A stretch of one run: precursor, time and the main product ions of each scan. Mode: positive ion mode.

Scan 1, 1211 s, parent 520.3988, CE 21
m/z (Th) & Abundance [%] \\
64.019 & 95 \\
200.064 & 97 \\
229.983 & 95 \\
290.957 & 86 \\
355.665 & 100 \\

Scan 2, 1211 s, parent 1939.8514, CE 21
m/z (Th) & Abundance [%] \\
164.614 & 93 \\
186.624 & 73 \\
189.630 & 86 \\
190.603 & 81 \\
238.443 & 78 \\
303.467 & 77 \\
333.267 & 86 \\
413.859 & 81 \\
442.906 & 79 \\
939.925 & 100 \\
977.029 & 95 \\
1056.425 & 95 \\
1926.902 & 88 \\

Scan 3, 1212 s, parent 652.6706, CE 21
m/z (Th) & Abundance [%] \\
88.112 & 100 \\
91.931 & 7 \\
256.816 & 7 \\
577.411 & 7 \\
624.157 & 7 \\
652.671 & 21 \\

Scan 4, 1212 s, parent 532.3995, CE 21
m/z (Th) & Abundance [%] \\
57.054 & 24 \\
64.978 & 30 \\
87.909 & 22 \\
87.995 & 22 \\
142.123 & 100 \\
191.017 & 29 \\
240.770 & 25 \\
293.003 & 27 \\
316.931 & 25 \\
379.086 & 24 \\
427.035 & 27 \\
451.441 & 27 \\

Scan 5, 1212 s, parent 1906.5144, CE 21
m/z (Th) & Abundance [%] \\
195.637 & 73 \\
303.475 & 100 \\
445.069 & 69 \\
453.240 & 80 \\
547.886 & 68 \\
600.353 & 78 \\
636.752 & 77 \\
752.750 & 83 \\
808.092 & 69 \\
994.756 & 71 \\
1108.324 & 71 \\
1284.767 & 75 \\

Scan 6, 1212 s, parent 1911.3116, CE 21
m/z (Th) & Abundance [%] \\
168.854 & 78 \\
189.281 & 70 \\
224.283 & 81 \\
399.257 & 85 \\
497.184 & 72 \\
528.830 & 85 \\
1413.461 & 88 \\
1824.767 & 100 \\

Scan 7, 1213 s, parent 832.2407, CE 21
m/z (Th) & Abundance [%] \\
199.966 & 7 \\
221.085 & 13 \\
281.052 & 10 \\
299.062 & 14 \\
355.070 & 50 \\
415.035 & 10 \\
481.962 & 6 \\
787.965 & 7 \\
832.239 & 100 \\

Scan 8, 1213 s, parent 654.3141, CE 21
m/z (Th) & Abundance [%] \\
69.073 & 17 \\
88.112 & 100 \\
154.154 & 17 \\
158.963 & 25 \\
280.265 & 21 \\
645.344 & 18 \\

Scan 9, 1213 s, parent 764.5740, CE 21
m/z (Th) & Abundance [%] \\
102.128 & 100 \\
764.574 & 37 \\

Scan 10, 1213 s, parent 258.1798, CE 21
m/z (Th) & Abundance [%] \\
51.067 & 3 \\
61.973 & 3 \\
67.948 & 3 \\
76.921 & 3 \\
136.888 & 3 \\
191.804 & 3 \\
196.005 & 7 \\
258.179 & 100 \\

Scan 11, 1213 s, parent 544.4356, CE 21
m/z (Th) & Abundance [%] \\
96.108 & 82 \\
145.021 & 90 \\
155.870 & 81 \\
173.096 & 88 \\
305.698 & 91 \\
537.668 & 100 \\

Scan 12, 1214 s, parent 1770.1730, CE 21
m/z (Th) & Abundance [%] \\
163.353 & 93 \\
317.205 & 86 \\
1405.813 & 100 \\

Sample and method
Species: Homo sapiens; human cytomegalovirus
Acquired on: Thermo Orbitrap Exploris 240
Study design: Human foreskin fibroblasts infected with HCMV were treated with the viral DNA synthesis inhibitor phosphonoacetic acid or water vehicle. The study tests whether late viral gene expression is required for the increase in phosphatidylcholine lipids seen in infection.
Material: cultured primary fibroblast cells
Method: positive mode, reversed phase C18
Strain: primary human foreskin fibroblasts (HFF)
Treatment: HCMV infection with vehicle (water)
Time: 72 hours post infection
Title: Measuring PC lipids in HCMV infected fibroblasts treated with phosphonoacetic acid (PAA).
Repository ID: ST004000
